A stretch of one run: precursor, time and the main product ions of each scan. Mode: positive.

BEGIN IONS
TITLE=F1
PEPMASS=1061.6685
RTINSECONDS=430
130.014 117
137.076 132
166.969 166
169.136 109
203.093 127
264.002 107
300.138 92
302.886 129
337.070 119
358.303 89
395.394 119
399.209 999
400.213 147
401.206 209
401.253 109
401.397 109
403.329 114
494.828 94
545.327 114
555.089 104
590.085 97
664.450 107
685.448 149
685.486 87
730.477 122
736.671 94
751.503 104
757.544 87
END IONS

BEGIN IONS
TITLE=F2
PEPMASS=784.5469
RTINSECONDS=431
107.074 272
115.125 94
122.096 999
123.094 253
124.091 227
171.133 114
226.948 119
277.136 122
284.795 116
315.809 91
316.868 111
324.240 139
330.148 119
362.860 102
367.195 119
399.223 116
439.214 102
446.711 131
485.008 102
495.271 185
505.327 114
520.281 99
551.309 139
567.115 122
602.155 131
607.373 105
665.312 142
782.557 105
END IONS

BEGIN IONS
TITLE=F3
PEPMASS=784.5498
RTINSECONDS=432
93.009 190
100.115 197
120.054 170
122.097 999
123.101 252
124.087 767
192.999 182
200.128 151
200.861 139
226.957 139
250.047 205
369.790 190
371.161 143
427.121 143
453.280 197
456.723 197
495.129 151
495.257 143
495.282 155
496.272 170
551.339 155
553.257 182
685.437 256
686.440 201
721.564 174
780.504 178
781.534 143
782.508 139
END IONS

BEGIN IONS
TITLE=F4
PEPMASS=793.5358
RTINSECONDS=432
113.065 220
129.984 190
130.152 190
130.168 210
132.982 340
134.096 250
136.113 255
161.018 225
253.882 195
288.722 185
318.812 195
353.268 205
374.312 195
381.843 185
403.233 250
404.753 200
438.662 190
486.680 185
511.844 250
565.415 220
585.293 190
605.197 190
628.353 190
685.406 260
685.444 245
685.489 195
686.437 300
793.528 999
END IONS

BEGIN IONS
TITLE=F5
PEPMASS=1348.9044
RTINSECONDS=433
324.800 11
526.113 10
570.082 10
663.448 18
664.448 13
684.460 14
685.433 999
685.595 21
686.436 550
687.440 161
688.449 60
689.655 10
690.758 11
704.446 11
734.598 10
END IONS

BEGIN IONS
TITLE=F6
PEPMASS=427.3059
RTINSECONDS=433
131.909 170
177.118 116
191.104 223
204.067 63
212.143 286
221.012 189
229.001 116
230.084 199
239.125 267
242.805 121
242.829 160
247.830 121
249.861 150
280.843 296
282.168 121
309.142 179
324.337 145
341.123 131
352.252 165
382.318 209
385.164 179
424.407 145
427.300 999
END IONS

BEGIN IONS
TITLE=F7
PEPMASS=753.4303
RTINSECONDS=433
94.064 315
156.950 226
263.120 232
289.172 280
342.857 309
381.458 214
396.178 256
399.290 250
482.701 226
489.336 285
495.236 220
520.631 268
531.372 268
578.376 250
619.445 297
627.925 309
631.416 274
674.911 220
679.702 232
685.442 660
686.435 535
691.898 250
692.930 250
709.352 268
749.510 999
750.494 518
750.507 392
751.474 285
END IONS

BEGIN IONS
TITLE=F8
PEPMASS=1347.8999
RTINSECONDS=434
439.183 10
455.185 10
533.323 12
551.310 14
607.394 25
663.449 22
685.178 13
685.433 999
686.343 13
686.353 13
686.435 467
686.577 12
687.213 13
687.443 104
688.439 22
691.197 11
875.730 11
END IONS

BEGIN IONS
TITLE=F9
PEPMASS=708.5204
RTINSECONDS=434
175.039 278
185.148 263
283.350 221
304.801 201
327.064 227
383.140 582
387.146 190
396.824 216
439.210 330
440.224 190
495.261 700
496.265 474
503.316 221
535.435 247
551.329 999
552.332 371
553.345 206
561.305 227
607.391 623
608.401 196
609.397 335
663.455 536
664.465 211
668.195 190
678.462 190
679.437 190
705.476 371
706.481 788
END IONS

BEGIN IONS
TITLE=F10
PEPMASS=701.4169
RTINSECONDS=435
68.038 775
129.982 897
135.008 877
142.930 938
161.116 836
205.103 734
229.881 734
230.920 693
250.125 999
265.959 591
281.046 978
312.303 673
319.128 754
324.785 652
397.685 652
422.371 713
442.305 734
448.690 693
455.813 652
474.385 673
511.273 612
545.350 815
565.410 591
617.415 897
659.487 713
670.966 754
698.400 673
701.409 836
END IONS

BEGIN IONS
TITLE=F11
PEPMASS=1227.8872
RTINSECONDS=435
107.962 68
109.028 75
179.118 98
216.921 66
290.239 84
307.175 80
325.255 73
336.098 94
357.147 68
396.923 73
404.922 71
420.712 71
454.832 66
456.736 68
477.398 82
525.506 91
542.588 68
565.424 999
566.430 276
567.431 119
568.248 78
607.375 69
685.429 473
685.823 66
686.438 194
687.449 96
703.416 66
952.251 69
END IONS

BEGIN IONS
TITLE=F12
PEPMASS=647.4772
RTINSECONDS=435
154.058 360
155.028 639
194.951 441
253.895 360
262.175 383
267.164 546
303.211 465
309.289 604
310.214 534
347.186 383
356.868 395
368.279 372
419.215 406
471.533 743
479.261 348
492.506 302
511.030 534
531.688 418
556.675 337
559.274 325
561.386 999
562.404 372
565.429 314
567.438 360
601.432 360
613.303 314
629.377 465
645.508 325
END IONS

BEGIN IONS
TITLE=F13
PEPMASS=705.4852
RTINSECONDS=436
130.032 161
226.958 180
348.737 172
350.229 142
369.223 138
375.437 191
383.142 449
419.235 172
419.264 150
438.208 172
439.201 640
440.206 337
495.263 647
496.267 299
545.345 142
548.356 153
551.319 400
552.336 254
553.322 161
607.386 647
608.389 258
663.460 240
664.441 153
665.912 206
699.646 150
702.398 236
703.458 168
705.475 999
END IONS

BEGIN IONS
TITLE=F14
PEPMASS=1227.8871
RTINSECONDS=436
235.156 55
293.766 55
306.816 61
327.949 67
345.123 52
552.330 64
565.424 999
565.526 54
566.423 258
567.429 174
628.957 56
659.748 68
671.120 56
683.177 71
683.999 52
685.431 343
686.443 125
687.441 71
703.384 61
705.428 58
759.616 58
872.987 54
881.659 61
883.729 59
894.589 68
918.131 61
1075.527 68
1097.020 58
END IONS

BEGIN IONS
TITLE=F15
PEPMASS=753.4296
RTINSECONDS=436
94.089 136
132.985 161
184.901 136
227.047 168
251.058 133
259.029 123
265.965 177
295.125 136
365.116 130
459.300 177
463.202 139
539.315 136
561.757 145
685.436 999
686.369 168
686.377 139
686.449 585
686.839 123
687.422 130
687.463 126
695.174 126
695.341 130
709.385 187
710.390 234
711.366 183
749.504 142
750.483 199
751.464 130
END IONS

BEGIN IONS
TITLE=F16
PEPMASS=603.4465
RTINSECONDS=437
106.947 141
110.105 194
112.049 160
168.934 242
184.891 194
207.012 228
258.863 131
266.966 160
287.151 165
298.829 175
300.097 175
414.262 145
459.500 150
476.355 233
504.589 141
510.323 238
517.360 189
518.331 150
519.369 189
525.757 121
553.771 189
561.357 136
561.399 141
584.759 179
596.289 136
598.507 189
600.403 213
603.444 999
END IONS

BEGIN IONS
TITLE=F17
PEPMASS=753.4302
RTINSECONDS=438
192.127 247
224.139 247
248.112 263
271.923 215
311.204 226
370.679 220
376.878 220
438.017 231
439.209 220
446.774 247
448.151 215
489.724 290
521.299 328
595.348 220
607.393 215
626.570 242
685.433 999
686.438 623
687.435 338
709.378 220
710.386 279
711.386 457
711.442 274
712.389 290
720.362 215
750.510 279
751.490 349
751.522 236
END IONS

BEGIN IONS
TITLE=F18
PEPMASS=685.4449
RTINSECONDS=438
441.205 7
497.286 5
683.419 6
685.435 999
END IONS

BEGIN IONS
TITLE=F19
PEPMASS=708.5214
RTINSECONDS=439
128.056 183
169.090 183
243.307 183
252.053 208
357.200 183
383.138 405
385.129 198
400.083 203
412.948 212
438.038 188
439.196 468
440.210 700
495.266 729
495.333 241
496.267 314
497.537 212
551.329 613
552.341 801
552.612 246
553.328 459
579.324 246
607.389 999
608.396 280
663.448 280
671.457 212
705.457 333
705.551 188
706.662 188
END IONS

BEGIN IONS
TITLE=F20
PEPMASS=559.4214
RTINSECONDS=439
151.966 125
167.930 151
227.096 148
232.903 74
239.288 138
249.063 90
283.065 29
289.152 145
301.208 112
313.099 141
371.112 112
371.219 106
378.785 135
412.729 119
466.976 87
467.660 90
473.329 74
475.262 64
489.081 96
501.425 35
517.319 112
530.299 67
535.123 77
557.352 87
559.417 999
END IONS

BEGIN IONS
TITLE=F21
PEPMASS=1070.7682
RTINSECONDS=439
65.030 265
128.173 259
150.090 232
164.104 389
180.097 243
221.174 448
236.157 275
237.159 211
250.179 464
251.178 238
252.176 270
269.869 227
339.860 265
359.317 259
360.303 227
362.251 243
387.315 259
397.237 248
404.286 373
407.301 227
413.287 259
413.328 221
433.733 221
558.325 259
565.425 227
685.437 999
686.435 427
1067.497 227
END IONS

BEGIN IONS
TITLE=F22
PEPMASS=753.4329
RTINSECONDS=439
94.060 329
129.986 287
186.989 245
251.042 239
251.105 233
302.204 281
326.833 245
333.302 269
359.317 245
368.211 311
373.220 245
551.308 532
607.393 341
608.381 251
683.043 263
683.845 365
683.959 251
685.433 999
686.437 413
687.428 461
695.356 425
709.372 257
709.436 239
710.409 245
711.374 550
712.372 293
751.040 311
751.460 269
END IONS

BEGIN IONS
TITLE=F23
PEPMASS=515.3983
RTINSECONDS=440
61.074 125
121.086 132
124.893 125
134.094 193
151.152 165
156.011 193
244.896 172
257.245 283
262.849 122
285.104 132
288.080 193
319.801 125
332.031 150
333.131 129
333.334 158
343.140 147
349.247 132
354.800 140
360.929 104
368.715 140
375.263 111
409.097 115
415.280 115
429.362 115
445.361 154
495.213 100
503.329 118
515.393 999
END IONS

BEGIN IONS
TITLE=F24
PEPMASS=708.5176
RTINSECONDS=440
133.100 128
251.045 139
308.125 180
321.140 119
327.077 139
376.201 122
376.406 131
383.135 386
384.139 125
439.202 531
440.210 174
441.207 116
475.404 119
492.131 116
495.262 999
496.264 337
506.173 119
551.278 125
551.324 415
552.331 221
565.443 131
607.127 128
607.389 354
608.391 302
647.359 125
664.485 119
705.485 404
705.521 142
END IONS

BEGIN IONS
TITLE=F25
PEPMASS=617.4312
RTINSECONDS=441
72.089 839
131.082 779
148.039 679
157.124 699
184.885 519
185.896 999
198.230 579
295.802 899
297.987 579
301.204 819
323.152 739
329.028 899
376.267 779
383.205 659
429.275 599
499.349 579
515.200 539
520.821 539
572.431 779
576.166 699
577.321 559
585.462 500
592.044 639
597.437 639
613.110 639
613.870 759
614.407 539
615.542 899
END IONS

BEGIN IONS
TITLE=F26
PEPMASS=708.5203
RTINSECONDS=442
137.055 211
158.959 194
231.120 189
251.061 295
261.907 185
383.127 229
383.137 185
384.143 405
424.809 238
439.196 999
441.207 238
456.685 198
490.318 299
495.262 999
495.313 185
496.275 493
551.327 559
552.332 396
607.395 414
608.378 515
619.906 202
663.444 330
664.451 269
668.921 194
669.466 198
705.485 326
706.453 357
706.979 194
END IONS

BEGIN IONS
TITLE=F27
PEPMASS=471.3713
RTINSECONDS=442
53.949 399
119.088 692
134.987 830
140.998 661
156.016 630
162.989 369
219.246 492
225.099 569
246.103 600
246.944 507
250.062 492
251.067 492
294.920 399
306.112 999
331.176 753
332.107 645
339.255 845
349.400 523
351.195 538
352.274 399
362.180 538
369.392 722
385.121 446
392.187 615
395.363 615
453.327 722
469.286 645
469.357 476
END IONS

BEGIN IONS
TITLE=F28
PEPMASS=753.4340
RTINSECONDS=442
94.064 103
227.206 126
252.884 126
353.317 100
421.717 112
423.112 109
423.259 117
424.284 109
444.173 106
447.241 142
475.296 109
554.850 103
607.385 109
654.315 106
685.349 100
685.437 999
686.424 154
686.441 360
686.647 106
687.424 156
688.332 120
695.349 98
696.344 123
703.495 106
709.379 117
711.395 159
722.377 100
750.491 114
END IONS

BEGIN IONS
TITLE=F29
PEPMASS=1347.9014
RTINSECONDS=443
552.331 12
685.435 999
686.438 429
687.442 104
688.442 17
END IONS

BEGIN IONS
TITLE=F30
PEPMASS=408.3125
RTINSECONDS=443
95.030 384
134.089 400
137.074 328
151.094 272
153.903 272
153.972 288
160.032 352
164.099 320
178.117 336
179.128 360
187.005 232
192.130 248
195.123 216
198.121 376
206.148 424
213.831 328
221.166 360
222.177 224
231.154 288
240.114 256
250.177 999
251.005 224
251.172 440
268.168 296
273.020 280
345.194 272
361.006 288
END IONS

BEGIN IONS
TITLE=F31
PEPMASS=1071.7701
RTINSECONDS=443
109.049 31
136.076 55
150.092 33
176.904 40
191.118 31
192.133 42
207.153 35
220.170 31
221.171 195
222.177 60
223.895 33
250.176 128
251.180 53
251.213 32
266.173 106
362.298 33
365.246 40
379.905 38
406.265 32
414.296 33
465.043 32
685.436 999
685.541 35
686.439 358
687.441 156
687.545 48
688.453 35
726.458 33
END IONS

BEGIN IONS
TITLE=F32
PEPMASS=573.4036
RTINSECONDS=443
129.984 508
162.903 721
184.894 721
204.913 459
215.166 900
240.917 721
241.198 557
277.849 770
280.689 655
282.239 639
287.233 688
292.196 737
327.229 508
331.666 966
356.813 573
406.197 688
433.256 999
438.404 393
499.275 557
501.385 688
519.189 475
528.404 377
532.075 459
535.371 655
539.311 639
545.411 377
571.433 409
571.473 524
END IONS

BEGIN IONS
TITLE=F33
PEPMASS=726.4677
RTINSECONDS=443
496.274 18
552.332 14
685.433 999
686.437 442
687.440 114
688.446 28
END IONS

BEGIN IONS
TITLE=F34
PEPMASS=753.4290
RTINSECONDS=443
94.067 183
184.878 349
264.948 162
350.316 179
416.734 150
449.235 146
466.160 187
468.039 150
598.781 175
608.365 142
613.866 146
639.998 146
648.464 146
665.319 175
666.314 166
685.434 999
685.615 150
686.376 162
686.440 605
687.449 500
692.447 146
696.467 162
705.340 183
709.387 227
710.382 305
711.403 223
712.381 244
713.525 187
END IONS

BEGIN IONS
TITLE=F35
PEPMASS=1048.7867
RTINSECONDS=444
121.103 111
206.105 88
229.866 92
245.186 88
264.061 88
306.893 106
310.232 85
378.831 88
381.264 96
383.161 115
383.311 999
383.369 85
384.317 202
385.224 102
385.312 85
386.306 94
388.006 96
439.219 136
440.213 100
495.271 184
544.826 85
551.321 394
607.386 621
608.363 140
608.396 85
663.450 334
664.456 96
685.429 142
END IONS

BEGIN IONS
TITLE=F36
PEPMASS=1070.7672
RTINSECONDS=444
108.041 175
179.118 124
187.032 109
194.104 109
202.903 102
221.177 141
222.181 107
230.896 102
239.027 119
249.157 114
250.176 352
265.019 156
339.127 119
343.233 107
406.237 102
408.329 112
409.070 126
409.293 117
410.230 153
411.289 168
413.250 107
437.201 112
516.797 124
533.365 129
685.437 999
685.596 107
686.433 542
687.440 219
END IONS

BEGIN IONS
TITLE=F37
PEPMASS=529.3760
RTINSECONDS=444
95.086 123
108.090 106
160.090 95
167.123 74
170.015 125
187.122 136
188.172 62
202.943 134
212.164 113
251.074 95
253.144 106
256.203 62
259.248 95
275.875 90
276.808 35
372.163 65
382.139 55
401.218 134
407.160 81
436.939 51
440.256 67
441.155 60
472.160 74
484.356 81
487.317 102
529.370 999
END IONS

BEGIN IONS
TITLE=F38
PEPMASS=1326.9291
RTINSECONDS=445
259.164 98
320.054 94
339.127 111
344.780 111
372.163 104
392.795 107
396.995 94
416.417 133
437.829 135
439.199 259
440.198 176
448.235 98
456.894 98
495.264 825
496.268 270
497.265 120
550.387 111
551.328 999
552.330 270
553.333 148
607.388 897
608.387 292
609.398 133
663.444 859
663.529 128
664.456 464
665.476 120
686.458 146
END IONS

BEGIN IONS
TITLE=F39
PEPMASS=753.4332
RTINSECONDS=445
94.046 187
94.065 176
210.061 194
288.117 141
309.318 184
321.876 134
382.337 145
409.215 134
422.793 148
489.173 145
568.230 169
574.606 138
600.267 134
639.257 169
685.430 999
685.740 145
686.435 611
687.448 191
693.355 279
694.331 141
695.345 247
709.380 346
711.379 307
727.495 194
750.503 141
750.548 187
750.985 180
751.504 141
END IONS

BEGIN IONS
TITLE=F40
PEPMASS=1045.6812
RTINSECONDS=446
47.944 81
164.862 89
169.025 69
209.134 69
216.918 72
225.052 92
313.772 75
361.357 67
381.299 83
383.221 999
383.312 359
384.231 142
385.221 248
385.324 70
495.277 118
551.313 86
552.330 83
599.395 81
607.383 89
663.449 136
682.424 70
685.433 778
686.442 652
687.446 151
688.438 84
688.589 69
691.414 67
704.367 67
END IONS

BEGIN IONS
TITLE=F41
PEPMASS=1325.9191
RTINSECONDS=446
81.030 68
363.157 66
383.135 62
419.770 57
423.260 71
439.197 79
462.728 62
491.346 65
495.265 350
496.266 146
510.230 60
515.960 66
551.327 550
551.392 60
552.327 272
553.342 79
557.272 69
580.167 78
607.390 999
608.399 299
617.282 69
663.455 809
664.454 371
665.452 175
666.470 74
686.444 60
687.447 65
688.469 60
END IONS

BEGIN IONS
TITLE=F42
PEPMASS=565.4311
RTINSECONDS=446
141.869 70
158.959 350
202.968 82
233.131 152
252.865 140
289.142 49
291.879 148
292.849 164
309.787 206
328.869 169
385.207 107
391.730 115
408.446 86
422.957 164
500.748 53
506.299 189
510.194 99
517.063 160
522.390 148
523.879 95
561.876 103
563.370 999
563.444 189
563.680 164
565.430 271
END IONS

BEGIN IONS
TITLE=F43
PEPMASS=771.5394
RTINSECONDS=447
108.081 999
109.074 290
109.127 114
113.101 118
184.883 135
270.110 128
428.311 111
437.775 111
439.184 111
496.117 128
496.268 128
504.536 131
507.679 128
551.315 114
552.332 118
603.270 197
608.374 121
609.406 135
613.357 162
635.137 121
663.450 149
670.348 152
685.436 349
686.430 145
686.512 204
725.714 114
726.153 121
768.016 190
END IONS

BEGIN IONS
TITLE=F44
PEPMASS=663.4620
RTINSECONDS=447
91.055 17
120.087 19
147.116 37
148.120 23
251.045 78
252.053 28
253.052 19
307.108 92
327.078 395
328.080 108
363.173 45
383.083 17
383.141 676
384.143 163
385.146 31
438.939 17
439.202 744
440.206 234
441.207 46
495.264 999
496.268 362
497.270 106
551.326 326
552.328 147
553.341 46
607.389 102
608.391 79
661.447 17
END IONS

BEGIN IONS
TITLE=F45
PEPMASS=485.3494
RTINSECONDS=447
95.088 211
117.085 177
143.009 146
191.991 146
197.119 250
198.062 164
203.107 181
217.047 168
243.208 103
274.254 134
300.083 116
311.119 198
342.117 198
358.340 224
383.361 250
410.915 95
439.346 168
450.163 112
461.038 52
482.290 129
483.305 155
483.384 142
485.343 999
END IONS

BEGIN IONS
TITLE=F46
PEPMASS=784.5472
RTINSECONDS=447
106.066 58
107.069 67
115.078 57
119.090 72
122.096 999
123.094 140
124.085 205
124.095 107
124.099 86
173.112 57
337.651 57
384.149 57
439.196 133
440.203 73
495.259 225
496.269 67
507.253 59
551.324 77
552.326 184
607.385 79
607.452 59
608.374 88
663.455 63
685.431 74
686.414 92
686.455 73
781.150 69
781.528 99
END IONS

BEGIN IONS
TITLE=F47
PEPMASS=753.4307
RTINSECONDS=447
94.062 370
95.069 239
216.921 159
217.103 171
228.204 175
258.165 223
284.819 159
411.832 163
491.138 199
552.316 183
561.046 199
566.192 159
600.355 187
632.417 203
641.418 219
642.421 227
654.331 179
675.537 175
685.436 999
686.436 474
696.340 187
709.378 231
711.375 243
712.389 358
714.386 175
750.445 163
751.012 167
751.532 207
END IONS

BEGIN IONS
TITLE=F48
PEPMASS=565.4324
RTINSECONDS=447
135.001 158
137.954 115
250.176 147
250.198 120
252.875 175
263.925 240
282.242 197
303.153 213
312.754 229
327.326 289
347.850 142
354.894 158
400.963 207
404.894 191
413.688 202
433.156 213
453.213 262
497.537 158
532.588 136
547.793 207
561.480 93
562.367 229
562.730 147
562.863 224
563.374 999
563.477 104
563.817 76
565.435 366
END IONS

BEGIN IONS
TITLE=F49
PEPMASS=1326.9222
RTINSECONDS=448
54.933 107
169.916 86
172.105 84
250.160 97
307.807 86
364.421 99
383.141 90
385.187 92
390.805 88
411.755 88
439.199 229
440.213 120
495.264 494
496.281 338
497.277 111
551.330 999
552.333 406
553.238 88
555.340 88
571.872 92
607.393 934
608.394 635
609.391 235
663.452 862
664.457 454
665.462 132
685.426 149
687.444 139
END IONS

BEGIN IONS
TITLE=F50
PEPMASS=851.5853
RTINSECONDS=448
88.918 171
140.139 180
143.023 288
157.067 211
163.106 185
172.100 189
176.089 185
185.109 441
186.118 216
187.123 198
188.104 347
190.115 211
190.151 203
192.154 203
194.137 198
298.138 175
338.189 198
385.242 185
439.200 189
453.742 189
465.910 198
489.323 189
520.867 203
682.928 189
685.432 999
686.432 266
816.713 203
851.588 653
END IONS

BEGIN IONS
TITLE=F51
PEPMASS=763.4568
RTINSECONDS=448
88.117 256
255.143 198
329.093 187
363.153 187
391.715 230
430.281 406
446.286 240
464.060 192
464.279 240
477.082 208
495.264 491
522.122 203
545.634 219
552.316 240
584.379 289
592.340 198
608.399 246
613.880 251
636.372 315
643.128 240
650.467 224
663.430 219
672.147 240
686.435 999
691.171 198
725.387 198
760.418 230
761.554 208
END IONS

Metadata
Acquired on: maXis
Run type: standard
Dose: 10 µM
Extract: methanol
Dataset: NIH Pharmacologically Active Library
MassIVE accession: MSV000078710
